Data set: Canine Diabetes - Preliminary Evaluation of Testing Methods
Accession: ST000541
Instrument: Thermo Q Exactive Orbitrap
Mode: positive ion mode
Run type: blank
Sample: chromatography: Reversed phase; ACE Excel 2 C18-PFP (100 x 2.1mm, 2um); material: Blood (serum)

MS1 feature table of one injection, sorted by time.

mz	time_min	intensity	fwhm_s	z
890.544	0.68	1.7e5	1	-
612.605	0.68	1.6e5	2	-
930.441	0.68	1.4e5	1	-
862.456	0.68	1.4e5	1	-
747.556	0.68	1.3e5	1	-
998.429	0.68	1.3e5	1	-
786.562	0.68	1.1e5	1	-
978.368	0.68	9.4e4	1	-
721.590	0.68	8.8e4	1	-
328.801	0.68	6.8e5	2	-
570.664	0.68	6.5e5	2	-
512.706	0.68	6.3e5	2	-
496.686	0.68	6.0e5	2	-
684.584	0.68	5.8e5	2	-
692.617	0.68	5.8e5	2	-
810.531	0.68	4.6e5	1	-
762.601	0.68	4.5e5	2	-
742.544	0.68	4.1e5	2	-
638.651	0.68	4.1e5	2	-
682.588	0.68	3.9e5	2	-
812.526	0.68	3.9e5	1	-
802.498	0.68	3.8e5	2	-
270.843	0.68	3.7e5	2	-
632.661	0.68	3.5e5	2	-
522.735	0.68	3.4e5	2	-
764.597	0.68	2.9e5	2	-
878.518	0.68	2.8e5	2	1
622.632	0.68	2.7e5	2	-
740.547	0.68	2.6e5	2	-
798.509	0.68	2.6e5	1	-
746.537	0.68	2.3e5	2	-
504.674	0.68	2.3e5	2	-
446.715	0.68	2.3e5	2	-
756.569	0.68	1.9e5	1	-
700.647	0.68	1.9e5	2	-
936.477	0.68	1.9e5	2	-
630.618	0.68	1.9e5	1	-
179.067	0.68	1.9e5	5	-
688.577	0.68	1.9e5	2	-
698.609	0.68	1.8e5	1	-
718.577	0.68	1.8e5	1	1
388.757	0.68	1.7e5	2	-
703.643	0.68	1.5e5	2	-
751.570	0.68	1.5e5	1	-
640.647	0.68	1.5e5	1	-
940.473	0.68	1.4e5	1	-
996.428	0.68	1.4e5	1	-
723.591	0.68	1.4e5	1	1
874.496	0.68	1.3e5	1	-
916.417	0.68	1.2e5	1	-
944.501	0.68	1.1e5	1	-
728.607	0.68	1.1e5	1	-
727.608	0.68	1.1e5	1	-
582.690	0.68	1.1e5	2	-
717.577	0.68	1.1e5	1	-
984.401	0.68	1.0e5	1	-
456.744	0.68	1.0e5	1	-
932.446	0.68	9.0e4	1	-
454.747	0.69	5.9e5	2	-
564.673	0.69	5.7e5	2	-
750.576	0.69	4.2e5	2	-
760.604	0.69	3.5e5	2	-
808.536	0.69	2.9e5	2	-
818.563	0.69	2.7e5	2	-
208.084	0.69	2.6e5	2	-
868.490	0.69	2.4e5	1	1
572.661	0.69	2.3e5	2	-
690.622	0.69	2.2e5	2	-
866.488	0.69	1.5e5	1	-
757.584	0.69	1.4e5	1	-
994.434	0.69	1.4e5	1	-
748.572	0.69	1.3e5	1	-
934.474	0.69	1.2e5	2	-
785.565	0.69	8.8e4	1	-
624.629	0.69	7.2e5	2	-
628.623	0.69	6.1e5	2	-
800.502	0.69	4.1e5	2	-
686.581	0.69	4.0e5	2	-
200.040	0.69	3.3e5	1	-
744.540	0.69	3.3e5	2	-
699.626	0.69	1.6e5	2	-
514.703	0.69	1.4e5	2	-
193.083	0.69	1.3e5	2	-
807.511	0.69	9.2e4	1	-
616.597	0.69	6.6e5	2	-
560.635	0.69	6.3e5	2	-
614.600	0.69	5.1e5	2	-
618.594	0.69	4.6e5	2	-
674.556	0.69	4.0e5	2	-
554.644	0.69	3.5e5	2	-
562.632	0.69	2.5e5	2	-
672.559	0.69	2.5e5	2	-
620.591	0.69	2.3e5	2	-
678.550	0.69	1.9e5	2	-
858.458	0.69	1.7e5	1	-
918.414	0.69	1.6e5	1	-
920.414	0.69	1.3e5	1	-
115.036	0.69	1.2e5	4	-
976.371	0.69	1.2e5	1	-
202.856	0.70	5.0e5	2	-
734.512	0.70	4.3e5	1	-
732.515	0.70	4.1e5	1	-
676.553	0.70	3.8e5	2	-
736.508	0.70	2.5e5	1	-
730.519	0.70	2.2e5	2	-
121.974	0.70	2.1e5	3	-
262.811	0.70	2.0e5	1	-
910.385	0.70	1.5e5	1	-
738.501	0.70	1.1e5	1	-
123.971	0.70	8.7e4	2	-
494.645	0.70	7.3e5	1	-
668.521	0.70	6.8e5	1	-
786.434	0.70	6.5e5	1	-
778.446	0.70	6.4e5	1	-
662.530	0.70	6.2e5	1	-
544.616	0.70	5.7e5	1	-
724.482	0.70	5.7e5	1	-
378.728	0.70	5.6e5	1	-
722.486	0.70	5.4e5	1	-
956.317	0.70	4.1e5	1	-
726.479	0.70	4.0e5	1	-
958.315	0.70	4.0e5	1	-
898.358	0.70	3.7e5	1	-
320.770	0.70	3.3e5	1	-
670.517	0.70	3.2e5	1	-
602.574	0.70	3.2e5	1	-
496.643	0.70	2.3e5	1	-
554.600	0.70	2.2e5	1	-
776.450	0.70	1.3e5	1	-
175.119	0.70	4.7e5	1	-
156.076	0.70	2.0e5	1	-
113.107	0.70	1.1e5	1	-
122.081	0.71	1.9e5	1	-
102.055	0.72	1.8e5	133	-
125.060	0.72	1.5e5	82	-
106.086	0.73	5.2e5	2	1
203.052	0.73	1.2e5	3	-
134.045	0.73	1.2e5	2	-
109.101	0.73	1.1e5	67	-
99.080	0.73	8.8e4	35	-
114.055	0.73	2.3e5	179	-
171.138	0.73	1.3e5	66	1
88.039	0.73	1.3e5	51	-
115.050	0.73	9.7e4	312	-
101.060	0.73	4.8e5	69	1
143.106	0.73	3.0e5	39	-
125.096	0.73	2.1e5	43	-
100.039	0.73	2.0e5	301	-
94.005	0.73	1.2e5	28	-
85.065	0.73	1.2e5	64	-
120.065	0.73	8.8e4	2	-
139.112	0.74	1.2e5	69	-
74.060	0.74	6.3e5	17	-
115.075	0.74	5.6e5	33	-
141.091	0.74	2.2e5	81	-
139.075	0.74	1.5e5	86	-
86.060	0.74	1.5e5	134	-
113.096	0.74	1.2e5	31	-
120.077	0.75	5.6e5	4	1
143.070	0.75	1.8e5	86	-
121.072	0.75	3.2e5	2	-
87.044	0.75	3.1e5	116	-
157.122	0.76	2.0e5	59	-
111.080	0.76	1.9e5	35	1
194.119	0.76	9.2e4	2	-
84.044	0.76	9.1e4	299	-
129.091	0.76	4.1e5	29	-
103.039	0.76	1.5e5	300	-
148.060	0.76	1.2e5	2	-
153.091	0.76	9.0e4	108	-
102.091	0.77	2.1e5	69	-
148.097	0.77	9.5e4	3	-
176.103	0.78	1.9e5	2	-
127.075	0.78	2.8e5	13	-
134.081	0.78	1.6e5	2	-
127.112	0.78	1.4e5	48	-
100.076	0.78	1.1e5	83	-
142.918	0.79	2.0e5	3	-
160.929	0.79	1.6e5	4	-
113.035	0.79	1.5e5	4	-
132.889	0.79	1.4e5	3	-
173.916	0.79	1.3e5	3	-
155.106	0.79	1.2e5	109	-
150.900	0.79	1.1e5	3	-
90.091	0.79	9.8e4	2	-
170.957	0.79	9.7e4	4	-
190.848	0.79	9.6e4	3	-
175.913	0.79	9.0e4	3	-
134.886	0.79	8.7e4	4	-
168.960	0.79	1.2e5	3	-
183.945	0.79	1.1e5	4	-
145.944	0.79	1.1e5	4	-
134.117	0.80	2.7e5	2	-
104.071	0.80	1.6e5	7	-
126.924	0.80	1.4e5	8	-
159.051	0.80	1.3e5	2	-
166.943	0.80	8.8e4	4	-
131.930	0.81	4.4e5	10	-
133.927	0.81	1.4e5	10	-
113.032	0.81	1.2e5	2	-
